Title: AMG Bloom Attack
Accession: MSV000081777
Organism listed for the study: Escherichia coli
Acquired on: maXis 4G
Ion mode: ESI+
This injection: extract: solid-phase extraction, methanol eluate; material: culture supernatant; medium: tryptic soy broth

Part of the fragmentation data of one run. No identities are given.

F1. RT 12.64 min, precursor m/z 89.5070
m/z 82.9977(4)|86.0059(3)|87.0030(100)

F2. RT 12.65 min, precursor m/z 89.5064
m/z 77.9695(2)|77.9968(8)|78.0906(1)|82.9950(1)|86.0059(2)|87.0034(100)|87.0671(2)

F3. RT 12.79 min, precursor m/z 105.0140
m/z 79.0540(100)|103.0145(63)|103.0513(37)

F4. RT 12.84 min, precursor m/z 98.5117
m/z 87.0046(96)|88.9422(5)|90.9434(4)|96.0096(100)|97.0081(7)

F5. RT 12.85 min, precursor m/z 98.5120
m/z 77.9994(18)|87.0046(37)|90.9487(6)|96.0094(100)

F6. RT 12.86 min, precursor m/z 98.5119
m/z 77.9985(15)|87.0049(80)|88.9538(6)|90.9457(12)|92.0642(5)|95.0116(7)|96.0091(100)

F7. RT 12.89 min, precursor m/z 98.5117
m/z 79.9939(11)|81.0646(10)|86.0075(11)|87.0029(57)|87.0444(9)|88.9521(8)|94.9895(12)|96.0095(100)

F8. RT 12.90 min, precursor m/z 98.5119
m/z 85.0216(11)|86.0050(5)|87.0038(100)|89.9403(8)|90.9427(7)|96.0107(80)
